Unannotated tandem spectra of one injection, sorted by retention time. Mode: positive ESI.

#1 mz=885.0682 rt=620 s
(494.5644,100)
(495.5686,31)
(226.9499,14)
(591.2604,11)
(466.5365,10)
(495.3028,10)
(430.9137,9)
(398.6788,9)
(413.2551,8)
(491.8052,8)
(497.3957,8)
(816.7485,8)
(561.4337,7)
(594.8239,7)
(255.1109,7)
(496.3054,7)
(362.9226,7)
(389.8384,7)
(413.3081,7)
(465.2407,7)
(411.4850,7)
(807.7634,7)
(882.8085,7)
(882.5803,6)
(301.1325,6)
(388.9037,6)
(446.2237,6)
(106.9529,6)

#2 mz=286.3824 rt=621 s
(284.2929,100)
(284.3252,42)
(261.8935,30)
(86.9343,19)
(167.0949,18)
(247.0783,18)
(174.0033,18)
(251.8596,17)
(185.8880,17)
(244.0529,16)
(240.8516,16)
(246.8843,16)
(124.9706,15)
(144.9720,15)
(206.9659,15)
(243.8805,15)
(134.0820,15)
(284.1612,15)
(235.0307,14)
(222.9633,14)
(205.0320,14)
(173.0201,13)
(220.9943,13)
(220.9358,11)

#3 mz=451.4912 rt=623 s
(413.2614,100)
(244.9457,43)
(261.0157,40)
(310.1051,34)
(413.2099,34)
(219.1161,33)
(147.0840,29)
(320.8622,29)
(380.9138,28)
(414.2772,28)
(200.8597,28)
(294.9436,28)
(386.9820,27)
(191.1040,26)
(448.2829,26)
(256.3007,26)
(317.9115,26)
(370.8082,26)
(449.2093,26)
(410.1851,25)
(318.9612,25)
(430.9263,25)
(122.0573,24)
(259.0259,24)
(381.7921,24)
(432.8289,24)
(308.8831,23)
(360.8612,23)

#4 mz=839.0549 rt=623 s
(226.9491,100)
(702.8497,30)
(158.9600,24)
(566.8877,23)
(634.8725,17)
(227.9522,13)
(561.2580,11)
(362.9203,10)
(430.9170,10)
(770.8542,10)
(413.2627,9)
(480.8228,9)
(498.8339,9)
(175.9539,8)
(485.7671,8)
(451.3684,8)
(301.1733,8)
(432.9118,8)
(568.8135,8)
(428.9042,8)
(706.7512,8)
(270.9709,7)
(679.7019,7)
(792.5945,7)
(439.4836,7)
(474.7192,7)
(238.9061,7)
(301.1318,7)

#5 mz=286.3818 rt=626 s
(284.2933,100)
(178.9903,5)
(251.3076,5)
(284.3395,5)
(243.9942,4)
(243.8768,4)
(268.2984,4)
(97.0971,4)
(148.9363,4)
(266.2842,4)
(265.8037,3)

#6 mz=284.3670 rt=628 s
(266.2828,100)
(267.2809,51)
(282.2792,47)
(109.1002,38)

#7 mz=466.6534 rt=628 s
(242.2814,100)
(443.9690,74)
(112.1270,70)
(398.1386,66)
(160.9673,64)
(240.2653,61)
(414.6930,61)
(258.8888,60)
(342.2790,58)
(426.2667,58)
(184.8882,57)
(284.9672,57)
(304.0373,57)
(428.3902,57)
(431.6714,56)
(318.2124,55)
(406.1089,55)
(404.0819,52)
(161.8017,51)
(243.2888,51)
(253.7301,51)
(258.0920,51)
(367.3144,51)
(398.8300,49)
(444.6906,49)
(209.0731,48)
(265.8555,48)
(302.0416,48)

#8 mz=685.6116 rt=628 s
(311.2916,100)
(242.7583,95)
(580.2787,85)
(591.2568,84)
(457.9714,75)
(247.9082,74)
(607.7032,69)
(277.7362,67)
(382.2910,67)
(532.8007,67)
(472.9051,66)
(498.2619,66)
(524.8369,66)
(280.8903,64)
(226.9507,62)
(338.9327,61)
(347.2125,61)
(609.1220,61)
(682.4201,61)
(366.9102,59)
(379.8472,59)
(641.6761,59)
(683.4445,59)
(298.2762,57)
(549.2020,57)
(673.0986,57)
(682.6021,57)

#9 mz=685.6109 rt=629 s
(226.9492,100)
(155.8770,63)
(362.9787,60)
(465.2194,60)
(200.9545,55)
(216.9243,51)
(311.9486,48)
(413.2554,47)
(420.1174,47)
(660.1388,47)
(420.8153,45)
(612.6984,45)
(171.9930,44)
(158.9602,43)
(391.2545,43)
(604.7825,43)
(667.8934,43)
(146.1103,40)
(352.8950,40)
(360.3254,40)
(416.8683,40)
(329.2488,39)
(441.2849,39)
(619.4515,39)
(683.6488,37)
(567.8904,36)

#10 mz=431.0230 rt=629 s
(226.9495,100)
(158.9611,24)
(184.8854,15)
(227.9643,14)
(184.9098,13)
(228.9529,11)
(428.2254,9)
(159.0012,8)
(429.3270,8)
(182.8936,8)
(228.9861,7)
(308.9503,7)
(357.2755,7)
(403.0623,7)
(393.2294,7)
(195.0704,7)
(181.1670,6)
(134.1097,6)
(429.2804,6)
(320.8594,6)
(267.2625,6)
(362.9466,6)
(428.3111,5)

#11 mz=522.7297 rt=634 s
(452.3851,100)
(388.8465,96)
(456.8217,95)
(320.8584,77)
(468.4636,72)
(520.5695,72)
(252.8719,60)
(310.3110,60)
(176.9448,58)
(362.9356,58)
(484.8492,58)
(480.5028,55)
(284.8077,54)
(270.0601,53)
(282.3209,53)
(182.8899,51)
(360.3310,50)
(464.5088,50)
(184.8879,49)
(226.9444,49)
(385.8814,49)
(256.2649,47)
(271.3109,46)
(506.5613,46)
(268.2902,45)
(317.8874,45)
(321.8598,45)
(519.8256,44)

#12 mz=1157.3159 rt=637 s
(494.5643,100)
(495.5675,36)
(496.5676,19)
(226.9490,10)
(158.9602,8)
(430.9234,7)
(497.5749,6)
(268.9630,5)
(804.4897,5)
(1067.1499,5)
(423.4640,5)
(451.9673,5)
(1076.8275,5)
(669.2039,4)
(1092.6450,4)
(187.0264,4)
(379.9160,4)
(1079.3174,4)
(275.3293,4)
(490.4280,4)
(634.7357,4)
(934.7429,4)
(489.5336,4)
(1021.7860,3)
(496.8133,3)
(949.5145,3)
(1056.2490,3)
(1065.1359,3)

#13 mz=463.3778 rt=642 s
(226.9491,100)
(242.2803,36)
(158.9628,24)
(296.0550,24)
(362.9262,23)
(420.0544,21)
(146.8492,20)
(365.1646,20)
(420.1809,19)
(393.3491,18)
(448.4277,18)
(389.3222,17)
(442.2786,17)
(184.8928,17)

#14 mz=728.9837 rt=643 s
(685.4351,100)
(686.4395,61)
(687.4372,20)
(226.9469,6)
(252.8755,4)
(703.4572,4)
(726.6904,3)
(572.3497,3)
(688.4438,2)
(690.2228,2)
(320.8703,2)
(698.9775,2)
(685.6021,2)
(456.7947,2)

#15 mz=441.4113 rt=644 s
(226.9451,100)
(306.8913,52)
(439.2741,48)
(439.5019,44)
(158.9627,43)
(372.1723,36)
(308.8843,27)
(371.1555,24)
(439.3128,23)
(315.1584,22)
(380.7013,22)
(390.7041,22)
(391.7036,22)
(307.0576,21)
(397.3092,21)
(389.7084,20)
(371.2468,20)
(417.2260,20)
(201.0033,19)
(227.1983,19)
(404.1220,19)
(320.8563,19)
(344.6696,19)
(316.1570,18)
(361.1801,18)
(381.9605,18)
(407.2127,18)
(305.1633,17)

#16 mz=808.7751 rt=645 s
(146.1149,100)
(226.9513,30)
(430.9108,13)
(227.9551,12)
(685.4265,10)
(320.8616,10)
(174.9350,9)
(147.1155,8)
(242.9296,8)
(457.7583,8)
(717.8052,8)
(506.7025,8)
(149.1048,7)
(263.1210,7)
(332.7835,7)
(498.8881,7)
(709.3729,7)
(716.6325,7)
(469.7808,7)
(668.3190,7)
(702.8888,7)
(332.8161,7)
(737.8381,7)
(303.1812,7)
(752.7585,7)
(150.1273,7)
(373.1010,7)
(538.9879,7)

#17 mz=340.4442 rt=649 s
(338.3391,100)
(270.3132,58)
(137.1344,55)
(229.0582,43)
(243.0993,42)
(254.9138,42)

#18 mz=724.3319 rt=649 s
(685.4344,100)
(686.4381,29)
(687.4370,11)
(226.9476,8)
(721.4716,5)
(320.8627,4)
(252.8716,3)
(321.8581,3)
(686.6649,3)
(722.4927,2)
(592.8182,2)
(660.8032,2)

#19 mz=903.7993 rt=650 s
(625.2669,100)
(565.2457,64)
(538.2543,49)
(226.9516,42)
(537.2504,36)
(607.2562,30)
(566.2506,27)
(702.8636,25)
(503.2456,25)
(626.2709,22)
(504.2404,19)
(770.8488,18)
(521.2481,18)
(634.8741,18)
(539.2554,16)
(581.2766,13)
(430.9132,12)
(624.2515,11)
(885.5623,11)
(606.2464,10)
(362.9218,10)
(608.2592,10)
(498.9012,9)
(520.2501,9)
(582.2810,9)
(567.2554,9)
(799.5557,8)
(566.8905,7)

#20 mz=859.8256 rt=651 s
(441.2971,100)
(442.2970,27)
(315.1611,11)
(443.3020,10)
(320.8677,10)
(226.9499,9)
(439.2831,7)
(158.9621,6)
(379.0091,6)
(488.8957,6)
(523.6029,6)
(521.5854,5)
(296.8234,5)
(296.2168,5)
(350.3974,5)
(584.8607,5)
(194.1371,5)
(197.1213,5)
(346.9819,5)
(444.3080,5)
(351.2586,5)
(456.8350,5)
(273.1180,5)
(297.8255,4)
(518.5580,4)
(522.5847,4)
(106.9528,4)
(528.7957,4)

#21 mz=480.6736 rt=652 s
(441.2971,100)
(439.2733,24)
(233.1120,22)
(441.1501,22)
(232.9176,18)
(442.3067,17)
(228.2359,16)
(243.9406,15)
(413.2787,15)
(268.7313,14)
(270.3193,14)
(308.8866,14)
(284.2949,14)
(256.2643,14)
(443.3181,13)
(240.2708,13)
(478.5386,11)
(440.2817,11)

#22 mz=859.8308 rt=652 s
(441.2948,100)
(442.3004,32)
(226.9498,26)
(522.5970,10)
(439.2799,8)
(389.8533,7)
(438.5245,7)
(363.4292,6)
(651.5486,6)
(158.9582,6)
(561.4467,6)
(378.9043,6)
(443.3089,5)
(498.9095,5)
(320.8732,5)
(806.4781,5)
(620.7435,5)
(752.7257,5)
(308.8971,5)
(503.5615,5)
(362.9335,5)
(200.9455,5)
(434.9018,5)
(543.7292,5)
(252.8712,5)
(488.8210,5)
(530.7249,5)
(608.7325,5)

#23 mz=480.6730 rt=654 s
(441.2973,100)
(442.2990,16)
(248.8956,10)
(437.0209,10)
(450.2467,10)
(434.8891,9)
(257.2478,8)
(326.3255,8)
(384.7962,8)
(478.3599,8)
(225.0061,8)
(376.2703,8)
(320.8762,7)
(256.2910,7)
(441.0787,7)
(371.1690,6)

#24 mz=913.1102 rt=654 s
(494.5626,100)
(495.5685,46)
(226.9521,22)
(496.5727,16)
(637.2698,7)
(780.7873,7)
(591.2493,7)
(636.2577,6)
(495.4888,6)
(270.2406,5)
(362.9251,5)
(430.9426,5)
(158.9604,5)
(636.2985,5)
(898.8212,5)
(639.3068,5)
(911.6046,5)
(910.5186,5)
(500.5064,5)
(559.2508,5)
(851.7422,5)
(270.3192,5)
(568.9033,5)
(657.3425,5)
(441.3223,4)
(547.2850,4)
(899.5494,4)
(243.9373,4)

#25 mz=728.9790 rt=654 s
(685.4376,100)
(686.4394,66)
(687.4418,32)
(226.9508,17)
(592.8147,11)
(252.8711,9)
(430.9087,9)
(524.8197,7)
(257.8419,7)
(688.4512,7)
(479.1089,6)
(321.1972,6)
(279.1934,6)
(218.9199,6)
(352.9088,6)
(698.9993,6)
(184.8835,6)
(638.7936,6)
(322.1610,5)
(560.9041,5)
(683.4062,5)
(320.8625,5)
(486.3723,5)
(500.5109,5)
(511.3400,5)
(581.6154,5)
(442.8714,5)
(584.7684,5)

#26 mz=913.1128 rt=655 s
(494.5642,100)
(495.5674,40)
(226.9513,16)
(496.5727,14)
(591.2495,11)
(158.9639,7)
(547.2559,4)
(589.2615,4)
(447.9133,4)
(525.2355,4)
(260.0352,4)
(368.3470,4)
(430.9153,3)
(492.4001,3)
(493.4904,3)
(844.4431,3)
(582.7917,3)
(362.9189,3)
(420.8784,3)
(495.5086,3)
(549.2225,3)
(452.0085,3)
(678.7457,3)
(870.6878,3)
(850.4862,3)
(885.5977,3)
(214.1823,3)
(438.4983,3)

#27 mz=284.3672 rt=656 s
(266.2880,100)
(216.9172,68)
(259.1275,64)
(218.1207,63)
(235.8952,63)
(243.8776,63)
(275.6984,62)
(193.8508,60)
(221.1529,57)
(187.7941,55)
(106.8556,54)
(245.8756,53)
(271.3272,53)
(104.0900,51)
(229.1021,51)
(151.0388,49)
(217.1254,49)
(217.8827,49)
(117.0626,47)
(242.1463,47)
(153.0488,46)
(240.2330,46)
(244.2600,46)
(282.1903,46)
(135.0510,44)
(111.1149,43)
(121.0541,43)
(240.9028,43)

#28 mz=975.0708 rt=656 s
(441.2937,100)
(442.2969,36)
(226.9502,32)
(362.9241,21)
(702.8587,20)
(294.9364,15)
(430.9129,13)
(494.5669,12)
(838.8260,12)
(906.8249,11)
(635.8774,10)
(553.4675,10)
(495.5645,10)
(277.2174,9)
(329.2360,9)
(468.2308,9)
(466.5251,9)
(566.8764,9)
(839.8597,9)
(943.2782,8)
(770.8438,8)
(357.4050,8)
(398.3030,8)
(701.7784,7)
(306.8924,7)
(659.2504,7)
(443.3021,7)
(585.1951,7)

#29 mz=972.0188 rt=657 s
(441.2954,100)
(226.9499,54)
(430.9119,28)
(442.2982,22)
(362.9247,16)
(466.5374,13)
(838.8294,13)
(906.8259,12)
(553.4582,12)
(158.9582,10)
(495.5568,9)
(294.9381,9)
(591.2556,9)
(702.8639,9)
(498.9184,8)
(305.1505,7)
(773.1125,7)
(554.4520,7)
(439.2788,7)
(440.2168,6)
(337.9275,6)
(824.7780,6)
(242.9274,6)
(494.5499,6)
(626.7310,6)
(665.1794,6)
(855.7872,6)
(969.7186,6)

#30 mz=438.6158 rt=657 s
(436.2710,100)
(417.8538,92)
(422.8894,88)
(189.0207,87)
(393.6652,87)
(427.5229,85)
(210.2534,84)
(315.1535,82)
(371.1521,82)
(425.2995,80)
(253.8617,75)
(263.2285,74)
(399.2689,74)
(423.2251,74)
(121.9579,70)
(221.9498,67)
(436.9780,66)
(347.7743,62)
(134.9978,61)
(301.1648,57)

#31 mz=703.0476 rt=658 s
(430.9115,100)
(226.9503,38)
(362.9241,24)
(158.9623,19)
(566.8873,15)
(498.9000,15)
(227.9518,8)
(569.3839,6)
(294.9408,6)
(634.8777,6)
(431.9197,5)
(699.4881,5)
(567.8881,4)
(701.4163,4)
(432.9065,4)
(363.9309,4)
(411.2170,3)
(84.0394,3)
(496.9294,3)
(495.5694,3)
(239.9621,3)
(648.1026,3)
(499.9068,2)
(419.3256,2)
(135.0027,2)
(563.8582,2)
(309.3795,2)
(568.9360,2)

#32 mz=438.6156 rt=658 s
(214.2495,100)
(188.0455,93)
(316.1764,84)
(161.8162,82)
(158.9636,80)
(168.9984,80)
(371.1629,75)
(415.2589,73)
(429.9387,73)
(315.1540,71)
(327.2246,71)
(387.7805,67)
(194.0202,65)
(202.0810,65)
(372.1649,56)

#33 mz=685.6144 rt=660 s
(545.3314,100)
(216.9179,96)
(550.7435,94)
(650.9086,92)
(158.9612,90)
(557.4874,86)
(655.8842,86)
(226.9463,84)
(263.1197,82)
(441.2821,82)
(444.8784,82)
(482.9636,80)
(583.9171,80)
(265.1468,78)
(267.1187,78)
(472.8952,78)
(572.5410,78)
(252.8298,76)
(439.8926,76)
(473.8219,76)
(480.8576,76)
(290.9002,75)
(388.8832,75)
(420.8224,71)
(496.2811,71)
(464.0127,69)
(612.9041,69)
(430.9198,49)

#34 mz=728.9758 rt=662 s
(685.4347,100)
(686.4382,67)
(687.4393,23)
(226.9505,20)
(320.8625,14)
(456.8314,12)
(430.9071,10)
(466.8339,10)
(307.1506,9)
(204.0810,8)
(298.9118,8)
(556.8675,8)
(321.8684,8)
(199.0681,7)
(250.8748,7)
(649.8226,7)
(531.0048,7)
(550.7551,7)
(685.6846,7)
(252.8758,6)
(678.8824,6)
(524.8266,6)
(664.4706,6)
(133.9850,6)
(158.9655,6)
(420.7776,6)
(720.8639,6)
(318.9968,6)

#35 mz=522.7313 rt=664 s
(520.5802,100)
(320.8591,75)
(441.2966,65)
(226.9486,58)
(252.8745,49)
(480.4996,33)
(455.3104,27)
(281.3450,26)
(519.8427,25)
(490.3161,23)
(218.9239,22)
(184.9222,22)
(283.2512,22)
(385.1934,22)
(298.1747,21)
(365.0118,21)
(335.2800,21)
(430.9017,21)
(443.3082,20)
(521.2286,20)
(421.3232,20)
(456.8385,20)
(131.9579,19)
(321.8636,19)
(330.8574,19)
(500.7409,19)
(271.3108,19)
(431.7680,19)

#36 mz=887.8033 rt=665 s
(466.5291,100)
(467.5375,78)
(226.9491,39)
(158.9692,16)
(243.9389,15)
(869.5544,14)
(592.2574,13)
(610.2752,12)
(468.5365,11)
(609.2695,11)
(885.5374,11)
(591.2632,11)
(799.2454,11)
(242.9266,10)
(704.8450,10)
(441.2947,10)
(545.2556,10)
(591.3063,10)
(872.5699,9)
(465.2294,9)
(621.3612,9)
(607.2579,8)
(434.8711,8)
(495.5544,8)
(401.7383,8)
(593.2601,8)
(870.5569,8)
(436.7908,8)

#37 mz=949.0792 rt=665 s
(441.2947,100)
(442.3011,28)
(673.2346,28)
(226.9547,26)
(530.5247,18)
(537.2147,16)
(921.5031,14)
(609.1995,14)
(362.9272,13)
(616.2101,13)
(472.8113,12)
(438.5041,11)
(360.7314,11)
(593.2116,11)
(613.2137,11)
(642.2301,11)
(947.5085,10)
(565.2000,10)
(835.6393,9)
(640.2063,9)
(641.2081,9)
(359.9115,9)
(857.2609,9)
(899.1884,9)
(586.2548,9)
(502.2251,8)
(311.0159,8)
(242.9306,8)

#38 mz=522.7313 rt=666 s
(320.8647,100)
(184.8847,75)
(330.8393,75)
(252.8714,63)
(520.5753,60)
(388.8506,59)
(277.3327,57)
(146.9788,52)
(256.1335,49)
(271.3115,49)
(311.0783,48)
(334.3214,47)
(458.2955,46)
(268.2894,44)
(312.2061,44)
(379.1461,44)
(465.5160,44)
(311.1661,43)
(514.7047,42)
(270.2654,41)
(337.7364,39)
(443.3196,37)

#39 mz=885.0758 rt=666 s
(466.5321,100)
(226.9498,51)
(467.5377,31)
(609.2661,27)
(591.2614,24)
(430.9092,13)
(592.2610,13)
(468.5393,12)
(615.0502,12)
(508.5865,11)
(561.2593,10)
(515.2286,10)
(609.3968,10)
(225.1393,10)
(869.5511,10)
(494.5557,9)
(567.2636,9)
(456.8349,9)
(462.3480,9)
(612.0036,9)
(208.9850,9)
(330.9166,9)
(531.2543,9)
(550.2613,9)
(559.2314,9)
(754.5187,9)
(871.0197,9)
(477.2217,9)

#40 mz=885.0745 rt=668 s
(466.5316,100)
(226.9498,49)
(467.5345,30)
(591.2548,22)
(869.5574,21)
(158.9633,19)
(609.2684,16)
(531.2374,12)
(607.2612,10)
(547.2302,10)
(881.5943,10)
(430.9053,9)
(468.5400,9)
(549.2527,9)
(739.2963,9)
(608.2751,8)
(430.9333,8)
(227.9529,8)
(511.8790,8)
(477.3145,7)
(548.2397,7)
(242.2827,7)
(441.2971,7)
(515.2256,7)
(779.3123,7)
(882.5751,7)
(362.9113,7)
(472.8939,7)

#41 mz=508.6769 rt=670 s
(441.2963,100)
(442.2995,30)
(306.8952,7)
(226.9508,5)
(284.2896,5)
(256.2689,5)
(443.3015,4)
(146.1146,4)
(474.3158,4)
(507.1394,4)
(264.7168,4)
(506.2401,3)
(252.8835,3)
(375.9152,3)
(362.9321,3)
(176.9770,3)
(378.0638,3)
(273.2756,3)
(241.2775,3)
(296.7853,3)
(372.0316,3)
(443.0162,3)
(270.3159,3)
(426.1467,3)
(487.4791,3)
(506.8807,3)
(344.7717,3)
(478.2903,3)

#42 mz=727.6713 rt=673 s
(685.4337,100)
(686.4413,47)
(687.4377,20)
(688.4400,13)
(430.9080,11)
(362.9175,9)
(456.8264,8)
(339.3129,6)
(298.9253,6)
(374.8163,6)
(660.8071,6)
(712.5194,6)
(725.5211,6)
(311.2591,5)
(353.7993,5)
(588.0845,5)
(672.9366,5)
(434.8830,5)
(541.9019,5)
(547.8719,5)
(662.6910,5)
(725.8392,5)
(708.4980,5)
(725.6058,5)
(306.1745,5)
(659.4722,5)
(181.9415,5)
(306.8958,5)

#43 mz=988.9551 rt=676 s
(441.2922,100)
(569.3753,49)
(442.2965,33)
(570.3829,21)
(226.9500,19)
(362.9261,12)
(689.3221,11)
(985.6224,11)
(707.3375,10)
(537.2120,10)
(706.3237,10)
(707.4088,10)
(443.2964,9)
(243.9297,9)
(494.5533,9)
(480.5468,8)
(927.7948,8)
(498.8885,8)
(538.2493,8)
(571.3876,8)
(986.6431,8)
(854.8190,8)
(534.7502,8)
(239.0892,7)
(570.4311,7)
(230.9912,6)
(420.1137,6)
(986.7753,6)

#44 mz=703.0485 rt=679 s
(430.9121,100)
(226.9507,66)
(569.3787,60)
(158.9643,35)
(498.9034,30)
(570.3861,26)
(566.8853,23)
(362.9252,18)
(431.9192,17)
(457.2506,14)
(701.3869,11)
(363.9317,9)
(670.9598,8)
(319.2736,8)
(410.6925,7)
(459.2696,7)
(669.4398,7)
(568.9075,7)
(635.9088,7)
(637.8777,7)
(537.1719,7)
(634.8799,7)
(669.2853,7)
(301.7949,6)
(536.7476,6)
(216.9205,6)
(669.9651,6)
(499.9005,6)

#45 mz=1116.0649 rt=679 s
(569.3777,100)
(570.3795,46)
(226.9509,13)
(571.3851,10)
(566.8953,6)
(430.9135,5)
(457.2551,5)
(572.3786,4)
(158.9630,3)
(362.9203,3)
(329.2331,3)
(635.8647,3)
(310.8937,3)
(567.8351,2)
(294.9365,2)
(974.8310,2)
(569.5372,2)
(841.3410,2)
(643.7221,2)
(768.7207,2)
(795.3019,2)
(847.8366,2)
(228.9570,2)
(433.9843,2)
(566.2285,2)
(624.8452,2)
(949.6910,2)
(444.7812,2)

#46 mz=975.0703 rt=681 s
(226.9490,100)
(430.9139,51)
(362.9239,24)
(158.9607,21)
(570.3901,17)
(569.3771,13)
(467.5345,13)
(227.9532,12)
(702.8564,12)
(294.9383,10)
(770.8442,10)
(625.9004,9)
(466.5298,9)
(226.7738,8)
(441.3104,8)
(567.9063,8)
(356.9355,8)
(364.9251,8)
(99.0657,8)
(429.8273,8)
(540.9010,8)
(560.6113,8)
(666.2057,8)
(971.6271,8)
(854.8052,7)
(172.8311,7)
(432.9111,7)
(545.8048,7)

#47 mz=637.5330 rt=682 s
(569.3795,100)
(570.3762,27)
(362.9246,20)
(226.9474,19)
(158.9652,13)
(430.9089,11)
(571.3884,10)
(294.9337,9)
(634.4153,6)
(457.2479,6)
(431.9137,5)
(156.9787,5)
(218.1058,5)
(255.2300,5)
(364.9202,5)
(90.9636,4)
(159.9652,4)
(296.3214,4)
(569.4604,4)
(634.8692,4)
(217.1075,4)
(384.2522,4)
(416.8491,4)
(189.1163,4)
(498.8878,4)
(505.2130,4)
(555.4848,4)
(561.1658,4)

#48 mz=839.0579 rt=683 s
(226.9492,100)
(702.8589,38)
(294.9350,27)
(566.8845,24)
(362.9256,19)
(158.9597,17)
(430.9137,17)
(635.8784,15)
(498.8896,14)
(226.9786,12)
(770.8523,11)
(703.8478,8)
(570.3888,7)
(228.9633,7)
(837.5496,7)
(294.6996,7)
(295.0517,6)
(111.0769,6)
(570.9061,6)
(634.8639,6)
(544.8643,6)
(174.1309,6)
(140.9542,6)
(772.9235,6)
(306.1976,5)
(318.7643,5)
(420.8164,5)
(567.8875,5)

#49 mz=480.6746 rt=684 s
(480.6743,100)
(441.4107,30)
(442.4145,10)
(159.0051,7)
(441.4661,7)
(282.2224,7)
(441.7140,7)
(167.1027,6)
(288.6828,6)
(477.5507,6)
(478.8827,6)
(411.2819,6)
(320.9469,6)
(443.4142,6)
(479.1398,5)
(437.3239,5)
(412.2594,5)
(406.4679,5)
(256.3238,5)
(464.3669,5)

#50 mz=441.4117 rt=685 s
(441.4156,100)
(371.2610,2)
(315.2394,2)
(372.2597,1)
(439.4684,1)
(159.0037,1)
(227.0116,1)
(409.3878,1)
(437.8595,1)
(332.0253,1)
(240.3010,1)
(381.9835,1)
(430.3266,1)
(250.1665,1)
(316.2411,1)
(361.7710,1)
(406.3406,1)
(371.9199,1)
(404.0566,1)
(400.3281,1)
(409.1381,1)
(124.8591,1)
(432.3275,1)
(378.9444,1)
(438.9051,1)
(322.3936,1)
(423.0608,1)
(337.0935,1)

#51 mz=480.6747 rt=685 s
(480.6770,100)
(441.4133,44)
(442.4194,13)
(460.3575,5)
(443.4337,5)
(441.5312,5)
(177.1329,4)
(227.0079,4)
(414.8755,4)
(97.1227,4)
(268.2745,4)
(478.5574,4)
(232.2450,4)
(371.2637,4)
(416.1461,4)

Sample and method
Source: Cyanobacteria
MS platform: maXis
Preparation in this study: Cyanobacterial extracts fractionated in 96-well plates, analyzed by LC-ESI-qToF MS/MS on a maXis instrument.
Method: LC-ESI-qToF MS/MS, maXis
Data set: Cyanobacteria
